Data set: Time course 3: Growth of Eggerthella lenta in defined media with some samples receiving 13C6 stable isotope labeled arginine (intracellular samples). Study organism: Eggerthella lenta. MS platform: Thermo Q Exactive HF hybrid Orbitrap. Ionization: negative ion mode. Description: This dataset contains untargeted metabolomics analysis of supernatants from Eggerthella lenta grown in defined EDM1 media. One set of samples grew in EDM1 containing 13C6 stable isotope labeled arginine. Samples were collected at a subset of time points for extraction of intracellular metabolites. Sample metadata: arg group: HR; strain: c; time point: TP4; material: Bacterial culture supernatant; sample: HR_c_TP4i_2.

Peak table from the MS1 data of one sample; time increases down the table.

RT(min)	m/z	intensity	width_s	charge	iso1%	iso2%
10.97	91.0004	1.9e4	8	-	-	-
10.98	102.9488	4.6e4	45	-	-	-
10.99	285.9088	2.9e4	16	-	-	-
10.99	174.9264	2.6e4	48	-	-	-
10.99	239.9033	2.0e4	25	-	-	-
11.00	100.9337	8.9e4	25	-	-	-
11.04	130.0510	1.6e5	14	-	-	-
11.04	111.0201	1.4e5	9	-	-	-
11.04	118.0510	1.2e5	8	-	-	-
11.04	129.0558	1.0e5	14	-	-	-
11.11	102.0197	1.0e5	14	1	4	-
11.11	212.0183	1.4e4	51	-	-	-
11.14	91.0190	4.3e4	7	-	-	-
11.14	61.9969	2.3e4	14	-	-	-
11.14	146.9611	1.7e4	18	-	-	-
11.22	61.9793	2.5e4	18	-	-	-
11.29	91.0079	1.4e4	5	-	-	-
11.30	129.0558	1.1e5	9	-	-	-
11.31	119.0350	3.3e4	34	-	-	-
11.32	111.0201	1.4e5	18	-	-	-
11.34	91.0196	4.3e4	8	-	-	-
11.34	146.9686	1.4e4	10	-	-	-
11.34	117.0434	1.3e4	17	-	-	-
11.35	129.9758	7.2e4	48	-	-	-
11.39	91.0001	1.9e4	5	-	-	-
11.39	96.9528	1.4e4	10	-	-	-
11.42	129.0558	1.1e5	6	-	-	-
11.43	90.9878	4.5e4	31	-	-	-
11.43	61.9794	2.4e4	17	-	-	-
11.43	91.0083	1.6e4	7	-	-	-
11.44	130.0510	1.6e5	16	-	-	-
11.44	111.0200	1.4e5	5	-	-	-
11.44	118.0510	1.3e5	24	-	-	-
11.44	102.0197	1.1e5	17	-	-	-
11.44	116.9962	1.6e4	33	-	-	-
11.46	98.0248	8.9e4	11	-	-	-
11.46	96.9602	5.9e4	12	-	-	-
11.47	61.9874	1.8e4	7	-	-	-
11.48	130.0510	1.5e5	5	-	-	-
11.54	111.0201	1.4e5	12	-	-	-
11.54	118.0510	1.2e5	9	-	-	-
11.54	98.0248	8.0e4	23	-	-	-
11.54	87.0088	4.5e4	61	-	-	-
11.54	119.0350	3.1e4	22	-	-	-
11.56	90.9885	3.2e4	11	-	-	-
11.61	130.0510	1.5e5	9	-	-	-
11.69	111.0201	1.3e5	7	-	-	-
11.72	130.0510	1.3e5	8	-	-	-
11.72	150.9829	1.5e4	21	-	-	-
11.74	61.9795	2.6e4	5	-	-	-
11.74	91.0003	1.6e4	7	-	-	-
11.75	91.0060	4.0e4	3	-	-	-
11.75	91.0080	1.4e4	3	-	-	-
11.75	146.9329	1.4e4	16	-	-	-
11.79	91.0192	4.4e4	6	-	-	-
11.80	111.0201	1.4e5	7	-	-	-
11.80	102.0197	1.0e5	20	-	-	-
11.80	61.9973	2.6e4	13	-	-	-
11.83	129.0558	1.1e5	14	-	-	-
11.88	130.0510	1.5e5	10	-	-	-
11.90	118.0510	1.1e5	10	-	-	-
11.91	111.0201	1.3e5	5	-	-	-
11.91	91.0198	4.6e4	13	-	-	-
11.91	212.1325	1.3e4	8	-	-	-
